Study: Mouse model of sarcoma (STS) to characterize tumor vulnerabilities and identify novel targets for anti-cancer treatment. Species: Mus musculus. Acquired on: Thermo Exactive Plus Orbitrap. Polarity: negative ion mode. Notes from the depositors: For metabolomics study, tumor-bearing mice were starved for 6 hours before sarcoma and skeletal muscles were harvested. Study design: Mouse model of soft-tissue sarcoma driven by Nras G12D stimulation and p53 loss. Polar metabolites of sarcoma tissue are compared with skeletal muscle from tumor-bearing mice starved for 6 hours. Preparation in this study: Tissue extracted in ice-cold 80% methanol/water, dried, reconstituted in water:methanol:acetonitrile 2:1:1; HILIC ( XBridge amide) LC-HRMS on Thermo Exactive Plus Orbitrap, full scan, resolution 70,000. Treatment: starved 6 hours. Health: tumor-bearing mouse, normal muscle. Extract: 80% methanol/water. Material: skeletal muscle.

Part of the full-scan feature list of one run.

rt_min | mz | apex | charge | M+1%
1.86 | 358.297 | 2.1e6 | 1 | 21
1.86 | 129.092 | 5.7e5 | - | -
1.86 | 152.039 | 4.5e5 | - | -
1.88 | 89.024 | 2.5e6 | - | -
1.88 | 242.176 | 1.7e6 | 1 | 14
1.88 | 619.291 | 4.9e5 | 1 | 29
1.90 | 159.060 | 6.0e5 | - | -
1.90 | 134.895 | 4.9e5 | - | -
1.92 | 92.928 | 4.5e5 | - | -
1.92 | 115.076 | 3.8e5 | 1 | 7
1.92 | 115.040 | 3.8e5 | - | -
1.92 | 189.004 | 3.8e5 | 1 | 6
1.94 | 217.003 | 1.1e6 | 1 | 6
1.94 | 201.026 | 7.6e5 | 1 | 9
1.94 | 192.067 | 4.0e5 | 1 | 11
1.98 | 209.949 | 1.4e6 | 1 | 12
1.98 | 182.930 | 1.0e6 | 1 | 12
1.98 | 155.911 | 5.9e5 | 1 | 11
2.09 | 94.925 | 6.6e5 | - | -
2.09 | 73.029 | 3.8e5 | - | -
2.11 | 89.024 | 6.2e7 | 1 | 3
2.13 | 103.040 | 8.6e5 | - | -
2.13 | 71.014 | 5.5e5 | - | -
2.15 | 241.012 | 1.6e6 | 1 | 8
2.15 | 142.999 | 1.2e6 | 1 | 6
2.15 | 92.928 | 1.1e6 | - | -
2.15 | 221.012 | 7.8e5 | 1 | 5
2.15 | 94.925 | 7.7e5 | - | -
2.15 | 128.892 | 6.1e5 | 1 | 10
2.15 | 124.007 | 5.4e5 | 1 | 3
2.15 | 187.042 | 5.3e5 | 1 | 8
2.15 | 144.870 | 4.9e5 | - | -
2.15 | 146.867 | 4.7e5 | - | -
2.17 | 218.103 | 1.6e6 | 1 | 9
2.17 | 117.056 | 5.9e5 | - | -
2.25 | 386.328 | 4.3e6 | 1 | 23
2.27 | 362.283 | 1.9e6 | 1 | 22
2.29 | 89.021 | 7.1e5 | - | -
2.33 | 103.040 | 1.3e6 | - | -
2.33 | 158.061 | 4.0e5 | 1 | 10
2.35 | 124.991 | 2.1e6 | - | -
2.35 | 145.051 | 4.3e5 | - | -
2.37 | 116.929 | 3.7e5 | - | -
2.39 | 196.028 | 1.5e6 | - | -
2.41 | 166.018 | 6.8e6 | 1 | 4
2.41 | 87.009 | 4.9e6 | 1 | 3
2.41 | 80.917 | 6.6e5 | - | -
2.41 | 71.014 | 6.5e5 | - | -
2.41 | 78.919 | 5.6e5 | - | -
2.41 | 122.976 | 5.2e5 | - | -
2.41 | 300.040 | 4.7e5 | 1 | 8
2.43 | 89.024 | 1.6e8 | 1 | 3
2.43 | 117.056 | 4.7e5 | 1 | 8
2.51 | 92.928 | 6.9e5 | - | -
2.51 | 80.917 | 5.6e5 | - | -
2.57 | 142.999 | 1.1e6 | - | -
2.61 | 92.928 | 6.0e5 | - | -
2.65 | 747.520 | 8.8e5 | 1 | 46
2.67 | 89.024 | 1.8e8 | - | -
2.67 | 241.012 | 2.3e7 | 1 | 7
2.67 | 142.999 | 1.3e7 | 1 | 5
2.67 | 208.986 | 4.9e6 | 1 | 6
2.67 | 885.554 | 4.2e6 | 1 | 51
2.67 | 205.035 | 3.8e6 | 1 | 7
2.67 | 117.019 | 8.0e5 | - | -
2.67 | 883.539 | 7.8e5 | 1 | 51
2.67 | 145.014 | 5.8e5 | - | -
2.67 | 223.997 | 5.2e5 | - | -
2.67 | 857.524 | 5.0e5 | 1 | 51
2.67 | 124.988 | 4.8e5 | 1 | 9
2.67 | 189.004 | 4.3e5 | - | -
2.69 | 173.009 | 4.1e6 | 1 | 6
2.69 | 129.019 | 1.4e6 | 1 | 5
2.69 | 263.041 | 1.1e6 | 1 | 10
2.69 | 279.233 | 9.5e5 | 1 | 18
2.69 | 112.988 | 9.2e5 | - | -
2.69 | 281.249 | 9.1e5 | - | -
2.69 | 99.009 | 8.9e5 | - | -
2.69 | 834.532 | 7.7e5 | 1 | 57
2.69 | 111.009 | 6.8e5 | - | -
2.69 | 134.074 | 5.3e5 | - | -
2.69 | 295.067 | 4.7e5 | - | -
2.69 | 85.030 | 4.2e5 | - | -
2.69 | 178.000 | 4.0e5 | - | -
2.71 | 255.233 | 1.0e6 | - | -
2.71 | 121.041 | 6.5e5 | - | -
2.71 | 164.021 | 4.3e5 | - | -
2.77 | 71.014 | 5.4e5 | 1 | 6
2.78 | 92.928 | 6.0e5 | - | -
2.78 | 94.925 | 4.3e5 | - | -
2.80 | 221.012 | 4.9e5 | 1 | 7
2.82 | 103.040 | 2.0e6 | - | -
2.82 | 462.299 | 9.8e5 | 1 | 26
2.82 | 524.278 | 9.7e5 | 1 | 32
2.84 | 464.315 | 1.2e6 | 1 | 26
2.84 | 554.303 | 6.7e5 | 1 | 35
2.84 | 500.278 | 4.6e5 | 1 | 23
2.88 | 436.284 | 1.5e6 | 1 | 25
2.88 | 556.318 | 5.2e5 | 1 | 29
2.88 | 101.024 | 3.8e5 | - | -
2.90 | 558.334 | 3.3e6 | 1 | 29
2.90 | 582.378 | 2.3e6 | 1 | 35
2.90 | 580.363 | 3.7e5 | 1 | 31
2.92 | 89.024 | 3.7e8 | 1 | 3
2.92 | 111.020 | 1.7e6 | - | -
2.94 | 422.189 | 1.0e6 | 1 | 28
2.94 | 578.347 | 4.0e5 | 1 | 31
2.96 | 530.301 | 2.4e6 | 1 | 25
2.96 | 277.060 | 5.8e5 | 1 | 6
2.98 | 89.052 | 5.9e5 | - | -
3.00 | 554.347 | 3.4e6 | 1 | 31
3.00 | 89.021 | 3.0e6 | - | -
3.00 | 612.390 | 8.6e5 | 1 | 33
3.00 | 89.033 | 5.2e5 | - | -
3.02 | 386.213 | 1.1e8 | 1 | 28
3.02 | 584.358 | 3.7e6 | 1 | 25
3.02 | 773.437 | 7.4e5 | 1 | 71
3.02 | 881.550 | 3.9e5 | 1 | 48
3.03 | 480.309 | 2.9e6 | 1 | 25
3.03 | 88.997 | 6.1e5 | - | -
3.03 | 478.294 | 5.7e5 | 1 | 25
3.03 | 209.024 | 4.6e5 | - | -
3.07 | 89.024 | 4.3e8 | 1 | 3
3.09 | 145.051 | 1.3e6 | 1 | 8
3.11 | 452.278 | 1.3e6 | 1 | 28
3.11 | 89.015 | 6.7e5 | - | -
3.13 | 89.034 | 5.9e5 | - | -
3.15 | 88.997 | 6.0e5 | - | -
3.15 | 189.040 | 4.7e5 | - | -
3.15 | 89.030 | 4.4e5 | - | -
3.19 | 201.038 | 2.0e6 | - | -
3.22 | 89.014 | 5.0e5 | - | -
3.26 | 89.024 | 4.3e8 | - | -
3.26 | 71.014 | 1.0e6 | 1 | 3
3.28 | 87.009 | 1.4e6 | 1 | 4
3.28 | 119.035 | 1.1e6 | - | -
3.28 | 160.062 | 7.2e5 | 1 | 9
3.28 | 392.120 | 4.8e5 | 1 | 18
3.28 | 85.029 | 4.5e5 | - | -
3.32 | 103.040 | 3.2e6 | - | -
3.34 | 89.027 | 2.7e6 | - | -
3.36 | 89.029 | 5.2e5 | - | -
3.38 | 99.009 | 1.4e6 | 1 | 5
3.40 | 89.024 | 3.6e8 | 1 | 3
3.40 | 117.019 | 1.8e7 | 1 | 4
3.40 | 142.999 | 3.9e6 | 1 | 6
3.40 | 226.996 | 3.1e6 | 1 | 7
3.40 | 173.009 | 2.4e6 | 1 | 7
3.40 | 73.029 | 2.0e6 | - | -
3.40 | 281.051 | 1.8e6 | 1 | 11
3.40 | 263.041 | 9.0e5 | 1 | 11
3.40 | 112.988 | 5.3e5 | - | -
3.40 | 309.047 | 3.8e5 | 1 | 10
3.42 | 129.019 | 2.1e6 | - | -
3.42 | 187.042 | 7.5e5 | 1 | 8
3.48 | 142.999 | 2.8e6 | - | -
3.48 | 111.009 | 1.1e6 | - | -
3.48 | 112.988 | 5.3e5 | - | -
3.50 | 89.024 | 1.4e8 | - | -
3.52 | 128.035 | 1.3e6 | - | -
3.58 | 73.029 | 2.5e6 | 1 | 4
3.58 | 146.046 | 5.1e5 | 1 | 8
3.62 | 218.103 | 1.3e7 | 1 | 10
3.62 | 90.028 | 8.2e5 | - | -
3.62 | 85.030 | 4.5e5 | - | -
3.62 | 152.996 | 3.9e5 | - | -
3.64 | 117.019 | 3.1e7 | 1 | 5
3.64 | 73.029 | 3.4e6 | 1 | 3
3.64 | 128.035 | 2.7e6 | 1 | 6
3.64 | 119.035 | 6.3e5 | - | -
3.64 | 211.001 | 5.5e5 | 1 | 6
3.64 | 112.988 | 4.6e5 | 1 | 6
3.64 | 137.036 | 4.4e5 | 1 | 9
3.64 | 71.014 | 4.3e5 | - | -
3.66 | 175.025 | 3.3e7 | 1 | 6
3.66 | 174.017 | 2.2e6 | 1 | 13
3.66 | 87.009 | 9.7e5 | 1 | 4
3.69 | 115.004 | 1.5e6 | 1 | 4
3.75 | 105.019 | 6.8e5 | - | -
3.77 | 73.029 | 2.8e6 | 1 | 3
3.81 | 99.009 | 8.2e5 | - | -
3.83 | 134.047 | 7.3e5 | - | -
3.88 | 171.139 | 4.9e5 | - | -
3.90 | 73.029 | 2.0e6 | - | -
3.96 | 135.031 | 5.6e6 | 1 | 5
3.96 | 761.586 | 8.0e5 | 1 | 50
4.05 | 73.029 | 8.6e5 | - | -
4.07 | 89.024 | 6.9e6 | - | -
4.14 | 243.062 | 2.2e6 | - | -
4.16 | 151.026 | 1.3e6 | 1 | 9
4.16 | 94.981 | 4.3e5 | - | -
4.18 | 112.052 | 5.7e6 | - | -
4.23 | 129.019 | 4.0e5 | - | -
4.25 | 171.139 | 5.0e5 | - | -
4.31 | 151.026 | 3.6e6 | 1 | 6
4.36 | 864.581 | 1.4e6 | 1 | 53
4.38 | 89.024 | 4.4e6 | - | -
4.38 | 73.029 | 7.2e5 | - | -
4.38 | 171.139 | 5.6e5 | 1 | 11
4.38 | 141.017 | 3.9e5 | - | -
